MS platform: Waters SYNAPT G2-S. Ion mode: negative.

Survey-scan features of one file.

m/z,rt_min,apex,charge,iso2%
232.976,5.68,1.4e3,-,-
541.024,5.68,1.3e3,-,-
325.138,5.68,1.3e3,-,-
509.035,5.68,9.7e2,-,-
299.184,5.68,6.8e2,-,-
445.075,5.68,6.8e2,-,-
280.118,5.68,6.8e2,-,-
339.043,5.68,5.7e2,-,-
497.071,5.68,5.6e2,-,-
373.183,5.68,5.4e2,-,-
395.025,5.68,4.4e2,-,-
405.169,5.68,3.1e2,-,-
295.153,5.68,2.6e2,-,-
221.078,5.71,3.9e3,-,-
373.127,5.71,2.5e3,-,-
449.106,5.71,2.0e3,-,-
507.145,5.71,1.7e3,-,-
319.044,5.71,1.4e3,-,-
527.044,5.71,6.4e2,-,-
401.142,5.71,5.7e2,-,-
261.006,5.71,5.6e2,-,-
475.083,5.71,5.6e2,-,-
379.031,5.71,5.4e2,-,-
547.071,5.71,5.2e2,-,-
283.024,5.71,3.8e2,-,-
273.076,5.71,3.6e2,-,-
363.180,5.71,3.4e2,-,-
522.196,5.71,2.8e2,-,-
285.133,5.72,3.1e3,-,-
241.144,5.72,1.6e3,-,-
427.157,5.72,1.4e3,-,-
287.185,5.72,1.3e3,-,-
397.057,5.72,9.8e2,-,-
230.139,5.72,7.0e2,-,-
371.078,5.72,7.0e2,-,-
297.169,5.72,6.1e2,-,-
191.020,5.72,4.6e2,-,-
149.060,5.72,3.4e2,-,-
413.053,5.72,3.1e2,-,-
349.084,5.72,2.9e2,-,-
280.972,5.72,2.9e2,-,-
463.121,5.74,3.6e3,1,-
197.118,5.74,1.6e3,-,-
385.148,5.74,1.3e3,-,-
256.154,5.74,9.2e2,-,-
266.101,5.74,7.1e2,-,-
251.129,5.74,5.4e2,-,-
380.032,5.74,4.3e2,-,-
298.037,5.74,4.0e2,-,-
535.048,5.74,2.9e2,-,-
441.210,5.74,2.9e2,-,-
358.131,5.76,4.0e3,-,-
371.132,5.76,2.2e3,-,-
229.017,5.76,1.8e3,1,-
318.061,5.76,1.5e3,-,-
287.106,5.76,1.3e3,-,-
473.106,5.76,1.1e3,-,-
621.102,5.76,5.8e2,-,-
542.028,5.76,4.7e2,-,-
201.003,5.76,4.7e2,-,-
282.141,5.76,4.6e2,-,-
283.117,5.76,3.6e2,-,-
328.068,5.76,3.5e2,-,-
637.133,5.76,3.4e2,-,-
237.124,5.76,3.2e2,-,-
505.096,5.76,2.9e2,-,-
395.075,5.76,2.6e2,-,-
443.189,5.78,1.9e3,1,-
222.077,5.78,1.1e3,-,-
200.010,5.78,8.3e2,-,-
218.996,5.78,6.8e2,-,-
409.173,5.78,5.3e2,-,-
186.929,5.78,4.7e2,-,-
376.141,5.78,3.5e2,-,-
569.090,5.78,2.8e2,-,-
363.163,5.79,3.7e3,-,-
429.210,5.79,2.7e3,1,-
459.220,5.79,1.7e3,-,-
359.169,5.79,1.2e3,-,-
373.147,5.79,9.5e2,-,-
243.123,5.79,5.7e2,-,-
577.112,5.79,3.7e2,-,-
555.039,5.79,2.8e2,-,-
301.146,5.81,7.7e2,-,-
427.195,5.81,6.2e2,-,-
405.070,5.81,5.8e2,-,-
225.149,5.81,4.3e2,-,-
366.993,5.81,3.9e2,-,-
487.179,5.81,3.4e2,-,-
111.008,5.81,2.5e2,-,-
513.066,5.83,1.9e3,1,-
271.154,5.83,1.6e3,1,-
423.163,5.83,1.1e3,-,-
429.173,5.83,1.0e3,-,-
208.097,5.83,7.3e2,-,-
297.134,5.83,4.5e2,-,-
266.139,5.83,4.4e2,-,-
263.128,5.83,4.1e2,-,-
511.141,5.83,4.1e2,-,-
364.017,5.83,3.8e2,-,-
461.236,5.83,3.6e2,-,-
362.979,5.83,3.3e2,-,-
203.001,5.83,2.8e2,-,-
285.170,5.83,2.6e2,-,-
367.012,5.83,2.6e2,-,-
432.220,5.84,2.7e3,1,-
431.225,5.84,1.4e3,-,-
119.050,5.84,1.4e3,-,-
401.142,5.84,1.2e3,-,-
273.169,5.84,9.6e2,-,-
550.227,5.84,8.2e2,-,-
267.160,5.84,6.6e2,-,-
253.144,5.84,6.3e2,-,-
225.112,5.84,5.9e2,-,-
379.174,5.84,5.0e2,-,-
497.198,5.84,4.9e2,-,-
252.041,5.84,4.5e2,-,-
275.092,5.86,4.8e3,-,-
245.138,5.86,2.9e3,-,-
321.061,5.86,2.0e3,-,-
491.116,5.86,1.7e3,-,-
287.148,5.86,1.5e3,-,-
525.150,5.86,1.4e3,1,-
354.987,5.86,1.2e3,-,-
285.065,5.86,1.1e3,-,-
157.123,5.86,1.0e3,-,-
318.136,5.86,1.0e3,-,-
265.144,5.86,6.9e2,-,-
351.994,5.86,5.9e2,1,-
370.961,5.86,3.3e2,-,-
259.994,5.86,2.7e2,-,-
316.119,5.86,2.7e2,-,-
801.325,5.89,4.5e3,1,14
283.060,5.89,2.8e3,-,-
503.078,5.89,1.9e3,-,-
303.143,5.89,1.3e3,-,-
362.159,5.89,1.1e3,-,-
725.339,5.89,9.5e2,-,-
417.209,5.89,8.9e2,-,-
495.219,5.89,7.8e2,1,-
397.146,5.89,7.4e2,-,-
365.029,5.89,5.9e2,-,-
292.120,5.89,5.1e2,-,-
213.113,5.89,3.9e2,-,-
268.033,5.89,3.9e2,-,-
434.991,5.89,3.9e2,-,-
468.947,5.89,3.5e2,-,-
255.055,5.89,2.8e2,-,-
302.104,5.89,2.6e2,-,-
217.017,5.91,2.3e3,1,-
403.194,5.91,1.3e3,-,-
452.953,5.91,1.1e3,-,-
211.097,5.91,9.1e2,-,-
333.152,5.91,8.3e2,-,-
397.183,5.91,6.8e2,-,-
543.039,5.91,6.4e2,-,-
273.075,5.91,5.2e2,-,-
369.025,5.91,4.8e2,-,-
348.146,5.91,3.9e2,-,-
137.060,5.91,3.8e2,-,-
384.144,5.91,3.5e2,-,-
579.111,5.91,3.1e2,-,-
353.101,5.92,3.4e3,-,-
427.157,5.92,3.3e3,-,-
445.204,5.92,3.2e3,-,-
404.171,5.92,2.3e3,1,-
445.241,5.92,2.0e3,1,-
486.176,5.92,1.1e3,-,-
268.155,5.92,1.1e3,-,-
529.061,5.92,1.0e3,1,-
332.151,5.92,8.5e2,-,-
185.117,5.92,8.5e2,-,-
370.981,5.92,7.6e2,-,-
363.200,5.92,7.2e2,-,-
375.161,5.92,4.8e2,-,-
325.127,5.92,4.1e2,-,-
607.124,5.92,4.1e2,-,-
357.154,5.92,4.0e2,-,-
287.058,5.92,3.8e2,-,-
409.147,5.92,3.4e2,-,-
365.159,5.92,3.3e2,-,-
335.023,5.92,3.2e2,-,-
320.149,5.94,3.1e3,-,-
284.149,5.94,2.8e3,-,-
589.106,5.94,2.6e3,1,-
387.163,5.94,2.3e3,-,-
407.005,5.94,1.9e3,1,-
557.128,5.94,1.6e3,1,-
345.154,5.94,7.2e2,-,-
419.187,5.94,5.7e2,-,-
392.168,5.94,5.7e2,-,-
227.128,5.94,5.5e2,-,-
243.158,5.94,5.2e2,-,-
379.010,5.94,4.9e2,-,-
399.164,5.94,4.6e2,-,-
242.996,5.94,4.3e2,-,-
211.134,5.94,2.6e2,-,-
251.128,5.94,2.6e2,-,-
303.216,5.96,3.0e3,-,-
429.210,5.96,2.7e3,1,-
